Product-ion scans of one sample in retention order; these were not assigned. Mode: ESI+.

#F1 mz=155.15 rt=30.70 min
peak_mz: [72.9147, 113.0337, 111.8863, 136.9516, 138.1155, 108.9708, 69.9465]
intensity: [100, 7, 6, 6, 4, 2, 2]

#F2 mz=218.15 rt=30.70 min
peak_mz: [199.9910, 203.0694, 177.0097, 190.1074, 176.0944, 159.9634, 175.1394, 148.0248, 173.8629, 188.0308, 134.0733, 189.0311, 172.0318, 173.1854, 135.0344, 149.9568, 200.9949, 202.1162, 208.7667, 145.9978, 126.0197, 162.2024]
intensity: [100, 60, 60, 58, 55, 36, 34, 22, 19, 18, 18, 18, 15, 14, 13, 13, 13, 13, 13, 12, 12, 11]

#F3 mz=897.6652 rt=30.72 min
peak_mz: [897.6531, 861.0318, 366.2361, 435.3651, 559.1496, 453.7469, 787.1993, 748.9097, 793.5106, 529.8311, 754.3347, 521.4816, 421.1504, 600.7595, 621.7294, 615.9526, 353.1990, 657.1141, 699.3774, 455.3671, 741.2804]
intensity: [100, 4, 2, 2, 2, 2, 1, 1, 1, 1, 1, 1, 1, 1, 1, 1, 1, 1, 1, 1, 1]

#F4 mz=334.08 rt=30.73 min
peak_mz: [316.1373, 315.2004, 306.0972, 317.0916, 288.0917, 289.1253, 290.2522, 274.1044, 305.1103, 246.9497, 275.0312, 272.2659, 292.1528, 259.0657, 220.1636, 319.3158, 262.0722, 270.0620]
intensity: [100, 42, 41, 30, 24, 23, 18, 13, 11, 11, 10, 9, 9, 8, 7, 7, 7, 7]

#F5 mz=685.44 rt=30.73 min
peak_mz: [640.7158, 667.0561, 639.2170, 625.4207, 525.3137, 666.1678, 649.2051, 517.1794, 583.3162, 657.2089, 575.5889, 247.8320, 339.8831, 655.3604, 454.0687, 617.3766, 551.4820, 521.1848, 565.5678, 526.3163, 668.7173, 324.9788]
intensity: [100, 87, 75, 59, 59, 52, 47, 46, 44, 37, 35, 34, 33, 33, 30, 30, 29, 29, 28, 28, 27, 27]

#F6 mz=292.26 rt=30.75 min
peak_mz: [219.1226, 274.0463, 275.1677, 265.0702, 246.1042, 264.1455, 256.1011, 248.1530, 251.0464, 222.8450, 233.1225, 247.1496, 249.2238, 250.1637, 178.1479, 236.1108, 277.1293, 261.2831]
intensity: [100, 22, 12, 8, 7, 5, 4, 4, 4, 4, 3, 3, 3, 2, 2, 2, 2, 2]

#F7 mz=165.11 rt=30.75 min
peak_mz: [123.9447, 148.1004, 123.1167, 82.9441, 147.1095, 136.9754, 122.0292, 137.9402, 151.1650, 95.9274, 109.0518, 95.0904]
intensity: [100, 90, 29, 29, 22, 19, 13, 7, 4, 4, 4, 3]

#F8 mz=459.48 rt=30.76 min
peak_mz: [441.2125, 442.2324, 431.2090, 415.1201, 400.1245, 416.3561, 413.2343, 417.3764, 414.1852, 387.4295, 341.0115, 401.3237, 335.2261, 391.1505, 292.2335, 374.2402, 371.7120, 331.3311, 399.3131, 423.3517, 345.0538, 327.9071]
intensity: [100, 78, 40, 37, 37, 28, 23, 22, 19, 18, 16, 15, 15, 14, 14, 14, 13, 13, 13, 12, 11, 10]

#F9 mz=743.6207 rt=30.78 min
peak_mz: [725.3851, 727.5745, 400.2125, 361.3207, 664.5078, 607.6929, 686.4679, 707.9929, 726.1671, 388.4372, 601.4788, 724.8370, 523.5762, 529.8141, 661.4058, 626.9241, 657.7476, 613.0496, 615.1478, 583.4236, 479.9808, 645.4172]
intensity: [100, 80, 51, 40, 37, 33, 32, 24, 24, 23, 22, 22, 21, 21, 21, 20, 19, 18, 18, 17, 17, 17]

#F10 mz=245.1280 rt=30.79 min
peak_mz: [227.0965, 228.0650, 217.0701, 203.0109, 204.1246, 215.0815, 162.0865, 230.1606, 187.1472, 214.2125, 201.0535, 226.1035, 215.9530, 186.0382, 200.0136, 202.1226, 163.0630, 185.2020, 173.1585, 146.0119, 218.2089, 175.1037]
intensity: [100, 54, 46, 35, 30, 20, 19, 19, 17, 16, 15, 15, 15, 14, 14, 13, 13, 12, 12, 11, 10, 10]

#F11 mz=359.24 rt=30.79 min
peak_mz: [341.1622, 342.0779, 314.1653, 315.2094, 316.2225, 340.1739, 299.1888, 331.2166, 300.1532, 330.3153, 302.2078, 271.2201, 297.1512, 281.0643, 324.2565, 272.2301, 298.2084, 313.2597, 301.0828, 285.2113, 332.2079, 328.3948]
intensity: [100, 86, 61, 33, 32, 31, 29, 28, 24, 23, 20, 18, 16, 15, 15, 15, 14, 14, 13, 12, 11, 11]

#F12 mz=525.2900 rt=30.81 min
peak_mz: [507.1864, 508.0570, 481.1378, 467.2568, 483.4875, 410.1545, 497.7311, 498.5170, 479.9733, 423.2784, 311.2349, 376.3492, 482.1716, 232.1125, 469.3724, 327.0826, 465.0822, 409.3509, 453.2840, 478.9864, 400.1860, 466.3109]
intensity: [100, 29, 24, 18, 16, 14, 14, 13, 13, 13, 13, 12, 12, 12, 11, 11, 10, 9, 9, 8, 7, 7]

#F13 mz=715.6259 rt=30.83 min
peak_mz: [595.4925, 427.3527, 589.1126, 332.1839, 697.3135, 385.2514, 578.5925, 426.2587, 646.9069, 515.6259, 687.3157, 419.2368, 459.5254, 657.6583, 679.4208, 462.4061, 680.7071, 407.2520, 633.2936, 688.0945, 568.0635, 559.4900]
intensity: [100, 82, 78, 69, 67, 64, 62, 59, 57, 56, 54, 52, 52, 48, 47, 45, 43, 41, 38, 38, 36, 34]

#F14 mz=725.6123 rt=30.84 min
peak_mz: [431.1422, 432.1048, 474.2537, 707.9826, 682.1781, 445.8681, 666.0859, 683.5569, 357.2719, 680.3639, 332.9596, 485.7414, 646.2818, 446.5170, 413.1453, 439.0783, 441.2544, 656.3726, 696.3934, 684.3585, 449.1348, 482.2523]
intensity: [100, 41, 22, 21, 21, 17, 17, 15, 15, 13, 13, 12, 10, 10, 10, 10, 10, 10, 10, 9, 9, 8]

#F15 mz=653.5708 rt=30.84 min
peak_mz: [635.3083, 636.2305, 608.1533, 610.3430, 569.2905, 609.5823, 477.2517, 573.1144, 310.9828, 489.2283, 507.0897, 383.3737, 313.1639, 493.6003, 419.4280, 624.0950, 504.4014, 480.3895, 525.4718, 581.3170, 284.8118, 376.3010]
intensity: [100, 73, 48, 43, 26, 26, 25, 24, 24, 24, 24, 23, 21, 21, 19, 19, 17, 17, 16, 16, 16, 15]

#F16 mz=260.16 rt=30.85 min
peak_mz: [260.1631, 242.1045, 232.1179, 216.1671, 218.0804, 217.0417, 243.0965, 214.1803, 215.0491, 201.1224, 231.1728, 200.1797, 219.0887, 229.1544, 189.0635, 188.0741, 175.0232, 245.1341, 203.1314, 244.1225, 241.1579, 227.1466]
intensity: [100, 42, 18, 17, 17, 17, 16, 12, 12, 11, 11, 10, 10, 8, 7, 6, 6, 5, 5, 5, 5, 4]

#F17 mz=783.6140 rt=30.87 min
peak_mz: [783.6158, 765.6493, 279.1406, 721.4418, 593.1071, 754.9755, 524.2073, 451.2200, 528.4611, 436.2180, 361.1207, 704.3243, 730.5851, 646.2800, 441.9966, 352.9318, 309.2197, 498.0750, 377.3343, 573.5946, 374.9515, 760.3447]
intensity: [100, 73, 33, 23, 21, 19, 18, 16, 15, 14, 13, 13, 12, 11, 11, 11, 11, 11, 10, 10, 10, 9]

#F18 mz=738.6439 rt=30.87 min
peak_mz: [679.1125, 694.2241, 720.8859, 670.6879, 416.2105, 482.5336, 426.0450, 607.4927, 316.2368, 719.8405, 695.3239, 385.2677, 400.2962, 598.3415, 489.2641, 376.3686, 683.0357, 699.8868, 685.3286, 496.9763, 644.4058, 337.3271]
intensity: [100, 80, 78, 62, 41, 35, 30, 28, 28, 27, 26, 24, 24, 23, 23, 21, 21, 21, 20, 18, 17, 17]

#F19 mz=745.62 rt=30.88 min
peak_mz: [727.2001, 702.4115, 701.7739, 611.3928, 399.1259, 728.0642, 508.1602, 379.3385, 397.4166, 718.0872, 613.0745, 280.2731, 491.7068, 626.1664, 710.1412, 561.6969, 347.3367, 729.5449, 443.2616, 591.6674, 563.4804, 358.1321]
intensity: [100, 47, 44, 39, 31, 31, 30, 26, 25, 25, 23, 22, 22, 22, 22, 21, 21, 21, 20, 20, 18, 18]

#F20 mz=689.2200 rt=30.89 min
peak_mz: [671.3019, 670.4868, 603.8536, 629.2333, 645.1589, 309.0901, 515.2368, 613.3930, 584.4456, 620.8085, 652.9788, 621.3773, 311.3218, 561.4227, 516.3696, 406.4891, 404.1839, 502.3204, 527.7309, 469.0455, 438.0995, 553.3569]
intensity: [100, 98, 76, 74, 64, 57, 56, 49, 48, 46, 43, 41, 40, 39, 38, 38, 35, 32, 30, 29, 28, 27]

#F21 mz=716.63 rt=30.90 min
peak_mz: [698.3315, 673.2459, 669.9001, 654.8565, 551.5735, 598.3015, 672.4564, 409.2224, 670.7839, 684.2414, 688.2233, 605.5864, 562.2322, 579.4804, 443.5273, 355.0295, 319.1596, 399.1081, 419.3951, 680.4885, 699.1646, 546.4363]
intensity: [100, 67, 64, 45, 39, 38, 35, 31, 30, 30, 28, 25, 23, 23, 23, 22, 21, 21, 20, 20, 20, 20]

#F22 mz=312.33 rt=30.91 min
peak_mz: [294.1194, 295.2197, 270.0670, 253.1648, 254.0496, 284.1603, 268.3052, 266.1483, 252.1419, 268.9926, 243.9937, 298.2572, 250.1374, 271.1173, 241.1629, 285.3019, 279.9776, 242.2068, 235.0512, 240.2759, 297.2051, 277.1903]
intensity: [100, 35, 27, 26, 22, 21, 21, 17, 16, 14, 13, 12, 12, 11, 9, 9, 8, 8, 8, 8, 8, 7]

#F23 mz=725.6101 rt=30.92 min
peak_mz: [431.0976, 707.3155, 689.2123, 449.1172, 602.3469, 354.3222, 635.1776, 445.1734, 375.1507, 542.3462, 557.5269, 589.4794, 355.3268, 667.0304, 656.9617, 632.7325, 473.4068, 681.2943, 295.2906, 362.1140, 368.2500, 351.3307]
intensity: [100, 12, 11, 9, 6, 6, 6, 5, 5, 5, 4, 4, 4, 4, 4, 4, 4, 4, 3, 3, 3, 3]

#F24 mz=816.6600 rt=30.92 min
peak_mz: [758.4451, 542.2196, 774.6588, 772.1642, 456.2249, 757.4849, 547.9695, 725.5321, 781.4929, 799.7429, 474.0474, 534.2614, 519.2133, 731.2653, 562.3660, 615.2872, 688.0378, 558.3102, 508.0097, 719.1586, 748.2021, 716.7519]
intensity: [100, 34, 32, 30, 25, 22, 22, 18, 17, 17, 15, 14, 13, 13, 12, 12, 12, 11, 11, 11, 10, 8]

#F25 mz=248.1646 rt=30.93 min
peak_mz: [230.1529, 231.1533, 205.2498, 220.0646, 204.1741, 206.1131, 202.1185, 232.2316, 188.0180, 218.2274, 175.0157, 191.0230, 174.1289, 178.1223, 219.0665, 190.0105, 233.2961, 234.2065, 217.1886, 203.0691, 176.8939, 215.9918]
intensity: [100, 34, 29, 24, 22, 21, 17, 17, 13, 12, 11, 10, 10, 10, 10, 8, 8, 8, 7, 6, 6, 6]

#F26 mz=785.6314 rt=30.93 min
peak_mz: [683.0690, 489.3587, 740.2924, 666.6464, 725.5966, 533.4713, 382.3502, 425.3017, 639.1304, 739.3373, 568.4715, 551.3654, 724.7068, 743.7086, 701.6512, 462.2547, 652.9545, 700.1494, 449.1025, 629.1603, 375.1505, 767.4978]
intensity: [100, 52, 31, 29, 29, 27, 27, 26, 25, 24, 24, 20, 20, 19, 18, 18, 17, 15, 15, 15, 15, 15]

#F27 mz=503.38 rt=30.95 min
peak_mz: [487.3660, 485.3214, 486.2267, 192.8953, 459.2560, 457.2367, 431.3878, 445.1446, 443.2842, 398.8593, 389.3578, 412.8597, 460.0537, 467.1839, 472.0363, 419.3022, 416.3780, 468.3934, 446.3600, 371.1322, 422.3331, 315.1093]
intensity: [100, 54, 35, 24, 18, 14, 13, 11, 10, 9, 8, 8, 8, 8, 8, 7, 7, 7, 6, 6, 6, 6]

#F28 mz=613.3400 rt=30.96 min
peak_mz: [595.2631, 569.2956, 586.7975, 583.2751, 570.1241, 565.2355, 394.8787, 554.1151, 585.4534, 576.6185, 551.0441, 596.3107, 594.4465, 526.5580, 485.1093, 473.1061, 499.4840, 566.8904, 318.3941, 577.2632, 466.0662, 453.3875]
intensity: [100, 66, 33, 32, 19, 19, 19, 15, 15, 14, 14, 14, 14, 12, 12, 11, 11, 10, 10, 10, 10, 10]

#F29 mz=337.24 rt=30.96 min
peak_mz: [319.1960, 320.1881, 291.2757, 278.0499, 279.0265, 292.2953, 296.0970, 310.1624, 295.1573, 293.1532, 323.1954, 265.2601, 263.0208, 302.2509, 293.9968, 266.2300, 253.9605, 252.1470, 308.2693, 253.0383, 274.9527, 277.2062]
intensity: [100, 45, 30, 24, 21, 20, 19, 19, 18, 18, 14, 13, 12, 11, 11, 10, 8, 8, 8, 8, 8, 7]

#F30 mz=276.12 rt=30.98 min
peak_mz: [258.1080, 216.0963, 248.1577, 259.1733, 217.0361, 230.1631, 257.1224, 232.1101, 218.1430, 261.2117, 234.2704, 233.2198, 246.2283, 202.1962, 205.1840, 176.2050, 230.9841, 186.1045, 229.2784, 164.1021, 215.0718, 177.9636]
intensity: [100, 25, 24, 23, 22, 21, 18, 18, 13, 13, 12, 12, 12, 10, 10, 10, 9, 9, 8, 8, 7, 7]

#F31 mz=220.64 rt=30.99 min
peak_mz: [203.0954, 202.1347, 204.1367, 178.1771, 192.1900, 179.0816, 176.1466, 176.9883, 191.1037, 164.1410, 193.1957, 163.0293, 161.9915, 175.0749, 150.1477, 161.1153, 205.1847, 148.1880, 149.0573, 180.0241, 165.0325, 174.0574]
intensity: [100, 85, 46, 32, 29, 22, 19, 16, 15, 15, 14, 14, 13, 13, 12, 12, 12, 11, 11, 10, 9, 9]

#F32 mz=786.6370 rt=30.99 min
peak_mz: [786.6405, 726.3730, 768.2909, 400.1724, 740.0396, 391.1379, 591.5585, 441.1848, 663.3776, 408.3411, 700.7982, 735.9722, 472.2662, 684.1700, 610.4571, 741.5538, 375.1589, 607.3973, 718.2247, 525.3497, 614.4890, 684.7838]
intensity: [100, 90, 67, 64, 42, 38, 35, 35, 31, 29, 28, 28, 25, 25, 24, 24, 22, 22, 21, 20, 20, 20]

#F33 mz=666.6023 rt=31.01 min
peak_mz: [649.2496, 648.3118, 602.4719, 623.3248, 625.3467, 406.3529, 620.5832, 555.2325, 581.5385, 353.2086, 630.2627, 490.0608, 412.3976, 471.3727, 499.4234, 635.2153, 300.1984, 366.2234, 426.3941, 404.3177, 500.2002, 293.3234]
intensity: [100, 94, 65, 47, 47, 43, 42, 41, 40, 39, 36, 35, 34, 33, 32, 31, 31, 31, 31, 30, 29, 28]

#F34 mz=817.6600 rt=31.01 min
peak_mz: [759.5665, 773.3461, 799.7178, 775.6459, 449.1269, 531.0863, 231.1302, 600.8632, 641.2817, 760.4799, 753.4988, 699.6470, 401.3876, 749.4798, 561.3483, 391.1640, 472.3348, 687.5619, 554.3666, 483.1176, 455.3991, 538.1676]
intensity: [100, 74, 66, 61, 52, 37, 29, 29, 29, 28, 28, 27, 26, 25, 25, 24, 24, 22, 20, 19, 17, 17]

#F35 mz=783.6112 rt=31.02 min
peak_mz: [767.2571, 737.8565, 724.2856, 569.5152, 446.9880, 478.1392, 740.9224, 353.3646, 300.2620, 666.3246, 758.7668, 702.4172, 652.1804, 738.5626, 498.0796, 722.0314, 424.9767, 316.1169, 404.2793, 422.3764, 355.2389, 766.6643]
intensity: [100, 98, 93, 64, 64, 60, 60, 57, 54, 53, 50, 50, 42, 42, 34, 30, 30, 30, 25, 24, 24, 22]

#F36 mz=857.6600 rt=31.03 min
peak_mz: [815.3810, 725.3875, 757.4267, 587.8355, 839.8139, 664.5558, 508.1273, 463.0213, 813.5500, 626.3104, 627.1454, 789.0573, 697.2514, 839.1610, 557.3297, 672.3682, 417.3289, 821.0151, 545.1551, 460.0993, 481.4965, 464.1205]
intensity: [100, 31, 26, 21, 18, 18, 17, 16, 14, 14, 13, 13, 13, 13, 12, 12, 11, 11, 11, 10, 10, 10]

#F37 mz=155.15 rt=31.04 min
peak_mz: [72.9215, 113.8896, 113.0407, 141.1205, 127.0046, 137.0355, 111.9458, 125.0408, 110.9248, 125.9858, 109.0025]
intensity: [100, 35, 10, 8, 7, 6, 4, 3, 3, 2, 2]

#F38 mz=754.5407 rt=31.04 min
peak_mz: [695.4078, 571.3699, 710.5286, 736.4163, 737.1987, 430.1879, 708.2343, 594.1367, 398.4070, 697.1147, 563.8529, 717.7347, 417.4489, 617.5873, 693.5483, 373.0043, 629.3062, 519.2698, 550.2208, 393.3339]
intensity: [100, 28, 6, 5, 4, 3, 3, 3, 3, 3, 3, 3, 2, 2, 2, 2, 2, 2, 2, 2]

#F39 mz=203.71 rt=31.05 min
peak_mz: [185.9707, 162.0654, 176.0321, 174.9945, 159.9971, 188.0705, 187.1277, 163.0906, 161.0581, 146.1556, 189.2420, 121.9839, 126.0776, 133.9820, 185.0317, 121.1029, 149.0079, 148.0754, 168.1368, 173.9275, 145.1152, 143.8968]
intensity: [100, 69, 68, 65, 53, 51, 49, 48, 44, 39, 38, 35, 34, 26, 23, 22, 18, 16, 14, 13, 13, 11]

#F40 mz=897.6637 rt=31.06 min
peak_mz: [897.6548, 737.5596, 496.1573, 507.2008, 783.2130, 879.2117, 559.1432, 777.1627, 496.8626, 359.2459, 583.2677, 445.1124, 738.6108, 451.2790, 829.2632, 585.1193, 295.1613, 714.6255]
intensity: [100, 1, 1, 1, 1, 1, 1, 1, 1, 1, 1, 1, 1, 1, 1, 1, 1, 1]

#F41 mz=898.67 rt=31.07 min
peak_mz: [780.6255, 518.1108, 410.0373, 509.2988, 862.6268, 503.2176, 366.1520, 880.5296, 585.7573, 572.0034, 514.0910, 648.2554, 642.7031, 771.4974, 495.1501, 573.3361, 395.1898, 854.1246, 566.2495, 752.1641, 768.2017, 596.8853]
intensity: [100, 63, 53, 47, 46, 44, 35, 31, 27, 26, 23, 19, 19, 19, 18, 18, 17, 17, 16, 15, 14, 12]

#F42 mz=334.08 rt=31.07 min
peak_mz: [316.2302, 315.1139, 306.2513, 287.0942, 290.2787, 288.2426, 305.1352, 289.2559, 272.1371, 292.0901, 317.2601, 276.3371, 274.1975, 298.1656, 271.0972, 275.0663, 188.2284, 187.0534, 319.2637]
intensity: [100, 91, 33, 32, 29, 29, 25, 24, 18, 16, 15, 15, 14, 14, 11, 11, 11, 10, 10]

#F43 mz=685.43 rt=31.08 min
peak_mz: [667.3517, 639.5128, 517.3197, 429.1632, 523.4961, 640.3244, 335.2812, 638.7756, 558.8137, 303.1621, 641.5837, 625.4247, 613.3409, 556.6579, 657.1178, 265.2345, 461.2662, 520.9825, 668.5557, 647.5639, 536.2913, 364.2377]
intensity: [100, 91, 46, 39, 38, 36, 35, 34, 33, 28, 27, 22, 20, 19, 19, 19, 19, 17, 16, 16, 16, 15]

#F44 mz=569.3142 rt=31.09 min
peak_mz: [551.2495, 552.2724, 525.2773, 374.1824, 442.3200, 468.8401, 507.2859, 510.0108, 489.3693, 550.3927, 541.6302, 511.4342, 493.6872, 541.0681, 427.2734, 542.3954, 441.3660, 321.1929, 482.4780, 393.3201, 432.9527, 485.2856]
intensity: [100, 54, 39, 29, 25, 24, 20, 18, 16, 16, 15, 15, 15, 15, 14, 14, 14, 14, 14, 12, 12, 11]

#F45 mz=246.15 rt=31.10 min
peak_mz: [228.1184, 204.1023, 217.9852, 202.1453, 229.2571, 187.0232, 215.1780, 188.1474, 186.1727, 230.2624, 205.1224, 231.1115, 174.1664, 217.2590, 203.1880, 216.1654, 190.0140, 200.1828, 162.0477, 189.1900, 201.0880, 219.0095]
intensity: [100, 44, 38, 37, 32, 28, 23, 22, 16, 15, 15, 15, 14, 12, 10, 10, 10, 9, 8, 7, 6, 5]

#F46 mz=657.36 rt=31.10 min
peak_mz: [657.3636, 639.2168, 640.4429, 585.9503, 597.4472, 628.4656, 556.2183, 326.1746, 614.1650, 630.4818, 342.9622, 588.9572, 638.2468, 463.2467, 439.3625, 375.1892, 506.2417, 613.3130, 541.4941, 598.3315, 497.4706, 557.1658]
intensity: [100, 23, 8, 6, 5, 5, 5, 5, 5, 5, 5, 4, 4, 4, 4, 4, 4, 3, 3, 3, 3, 3]

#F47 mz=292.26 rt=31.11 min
peak_mz: [219.1715, 274.1338, 275.1886, 264.1710, 248.2273, 232.2483, 246.2439, 233.1134, 230.1616, 204.1641, 234.1928, 206.1845, 262.1712, 250.1554, 178.1454, 220.0610, 249.2349, 276.9876, 179.1305, 265.1813, 247.1722, 263.0275]
intensity: [100, 40, 15, 9, 8, 7, 6, 6, 4, 4, 4, 4, 4, 4, 3, 3, 3, 3, 3, 3, 3, 3]

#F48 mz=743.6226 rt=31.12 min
peak_mz: [725.2493, 699.6424, 494.3812, 614.4157, 711.8854, 683.3067, 330.2514, 725.8282, 619.3826, 697.1456, 288.3264, 392.1493, 700.1962, 463.2498, 432.9398, 682.4246, 621.2567, 681.0353, 411.1433, 652.5706, 556.5329, 344.9807]
intensity: [100, 47, 43, 38, 37, 33, 32, 29, 29, 27, 26, 25, 25, 25, 25, 24, 24, 23, 22, 21, 21, 20]

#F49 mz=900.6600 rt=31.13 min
peak_mz: [499.0911, 832.1503, 872.4001, 581.1531, 883.2800, 562.9969, 546.1199, 853.9666, 488.1827, 425.3260, 504.1927, 863.9021, 712.4851, 874.4194, 754.4968, 602.9233, 514.1703, 552.3376, 508.8365, 402.9571, 811.2345, 575.2186]
intensity: [100, 80, 66, 54, 52, 47, 46, 45, 45, 38, 37, 32, 32, 25, 25, 24, 24, 22, 22, 21, 20, 13]

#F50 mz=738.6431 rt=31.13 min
peak_mz: [677.3029, 224.0805, 722.5241, 485.0690, 461.0713, 496.3532, 617.4852, 432.9670, 679.3970, 386.3897, 538.3521, 695.6185, 397.0018, 668.3051, 721.6036, 703.4307, 359.2446, 423.1835, 679.9306, 592.9017, 413.0717, 436.2207]
intensity: [100, 93, 93, 84, 70, 68, 67, 67, 60, 58, 58, 54, 49, 47, 43, 43, 39, 36, 35, 34, 33, 31]

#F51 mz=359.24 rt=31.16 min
peak_mz: [341.1433, 342.0545, 332.2293, 315.1548, 314.2146, 313.1594, 316.2014, 324.1638, 300.2232, 331.1911, 286.1801, 302.0959, 298.9585, 340.1640, 272.1814, 330.1191, 298.0488, 274.2718, 317.2996, 301.0855, 273.0541, 318.0785]
intensity: [100, 65, 24, 23, 21, 20, 19, 17, 17, 17, 16, 16, 15, 13, 13, 12, 10, 10, 10, 10, 10, 10]

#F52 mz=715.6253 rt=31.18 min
peak_mz: [657.4512, 697.3657, 595.4659, 555.3990, 437.2383, 568.3963, 356.2524, 542.3876, 655.3781, 384.0141, 451.2131, 582.9481, 613.1896, 670.2934, 461.9445, 671.0691, 548.7190, 573.8169, 569.5427, 655.9831, 444.8825, 425.3961]
intensity: [100, 60, 57, 47, 42, 41, 41, 38, 35, 33, 32, 31, 29, 28, 28, 27, 27, 27, 27, 26, 26, 25]

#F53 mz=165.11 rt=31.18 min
peak_mz: [147.9954, 123.9800, 83.0076, 136.9611, 122.9793, 122.0494, 147.1641, 150.9843, 95.0663, 108.9073, 94.0012, 138.0791]
intensity: [100, 76, 24, 23, 14, 10, 10, 8, 3, 3, 2, 2]

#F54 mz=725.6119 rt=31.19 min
peak_mz: [432.1485, 708.6370, 431.0901, 641.6808, 523.1262, 406.1002, 680.2332, 501.3803, 590.2737, 456.3403, 613.3731, 321.2395, 378.2206, 588.9763, 473.4264, 513.9218, 658.4103, 360.0476, 539.2413, 684.1537, 434.4888, 467.1307]
intensity: [100, 49, 47, 22, 22, 20, 18, 18, 17, 15, 15, 14, 14, 13, 13, 12, 12, 10, 9, 9, 9, 9]

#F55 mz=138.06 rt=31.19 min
peak_mz: [120.9834, 110.0466, 96.0302, 110.8636, 79.9623, 84.9621, 93.1288, 82.9704]
intensity: [100, 64, 50, 38, 5, 5, 4, 3]

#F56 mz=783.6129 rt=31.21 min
peak_mz: [765.5801, 686.1176, 760.0587, 369.1737, 725.6483, 716.0722, 473.0666, 715.1771, 567.0111, 365.2567, 636.5335, 569.0908, 709.3922, 469.4303, 695.5509, 421.2329, 356.3881, 678.9302, 374.1526, 434.3168, 511.4954, 595.5593]
intensity: [100, 39, 38, 29, 29, 26, 24, 19, 18, 17, 16, 16, 16, 16, 15, 15, 14, 14, 13, 12, 12, 11]

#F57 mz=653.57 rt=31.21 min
peak_mz: [525.2686, 610.2300, 634.9839, 635.6758, 609.0953, 585.2258, 302.1405, 580.2968, 516.3262, 552.1671, 607.3148, 636.3083, 504.3184, 617.3626, 442.2397, 527.3506, 356.0028, 499.2333, 621.2480, 382.9027, 416.3248, 593.3760]
intensity: [100, 65, 56, 54, 53, 51, 46, 45, 44, 40, 36, 35, 35, 35, 35, 34, 32, 31, 28, 27, 27, 26]

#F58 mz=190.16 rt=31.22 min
peak_mz: [173.0310, 148.0840, 149.0014, 171.9675, 162.0751, 147.1362, 175.0429, 162.9310, 134.0674, 121.0680, 124.0759, 108.0637, 169.0227, 160.1503, 122.0015, 160.9954, 120.0831, 119.0191, 149.9902, 146.1818, 105.8772, 108.9096]
intensity: [100, 82, 81, 54, 44, 31, 29, 26, 24, 19, 15, 15, 15, 12, 11, 11, 10, 9, 8, 8, 8, 7]

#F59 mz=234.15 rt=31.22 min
peak_mz: [216.1135, 192.0085, 217.0278, 190.0953, 176.0662, 188.1724, 206.1133, 193.0145, 174.9023, 149.9650, 191.0194, 219.1778, 189.1605, 173.9720, 203.1351, 226.0526, 148.1632, 151.0806, 162.1428, 204.1914, 177.9828, 202.0954]
intensity: [100, 50, 48, 35, 30, 29, 29, 25, 24, 20, 19, 14, 14, 14, 12, 12, 12, 10, 9, 9, 8, 7]

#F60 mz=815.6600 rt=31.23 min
peak_mz: [757.3874, 559.2032, 773.1486, 679.0422, 466.3657, 498.3394, 755.4672, 730.9178, 798.9955, 777.4290, 471.4922, 774.8273, 623.2582, 743.8078, 441.1092, 610.0655, 423.2429, 379.2525, 651.1678, 511.1847, 639.3168, 797.3096]
intensity: [100, 16, 14, 12, 11, 10, 10, 9, 8, 7, 7, 7, 6, 6, 6, 6, 6, 6, 6, 6, 5, 4]

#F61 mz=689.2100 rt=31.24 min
peak_mz: [671.1612, 670.3922, 671.6818, 561.2434, 628.2166, 643.2307, 660.4514, 646.3247, 357.1202, 644.2678, 360.8328, 687.7069, 472.8575, 557.8266, 539.0646, 592.4647, 658.1625, 616.2668, 661.4715, 552.8689, 465.7216, 486.3374]
intensity: [100, 91, 83, 69, 53, 52, 52, 51, 46, 44, 43, 41, 41, 38, 35, 34, 31, 29, 29, 28, 28, 28]

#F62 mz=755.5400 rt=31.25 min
peak_mz: [696.3534, 737.3147, 672.4347, 619.0245, 712.7636, 696.8984, 493.1114, 711.2642, 568.4636, 572.1865, 708.8446, 449.6860, 435.0051, 581.4203, 577.4014, 456.5490, 521.5134, 651.6638, 676.2488, 392.1425, 413.1379, 395.0358]
intensity: [100, 30, 22, 21, 21, 20, 17, 16, 15, 15, 15, 14, 13, 12, 12, 12, 11, 11, 10, 9, 8, 8]

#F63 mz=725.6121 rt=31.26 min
peak_mz: [430.9946, 247.0438, 707.1776, 679.1951, 447.0490, 473.1301, 437.9918, 591.6146, 642.5707, 663.4968, 665.2096, 681.4357, 536.6242, 513.9952, 448.9534, 549.4879, 432.2457, 657.1587, 485.4753, 603.4931, 667.0621, 567.2296]
intensity: [100, 20, 19, 14, 11, 11, 11, 10, 10, 9, 9, 8, 8, 7, 7, 7, 6, 6, 6, 6, 6, 6]

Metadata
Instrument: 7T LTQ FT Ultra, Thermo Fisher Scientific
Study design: Dissolved organic matter in reef seawater was profiled to test how sponge metabolism changes its composition. Seawater entering (inhalant) and exiting (exhalent) two Caribbean sponge species was compared with off reef seawater.
Method: reverse phase LC, positive ESI, FT-ICR
Run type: pooled QC
Project: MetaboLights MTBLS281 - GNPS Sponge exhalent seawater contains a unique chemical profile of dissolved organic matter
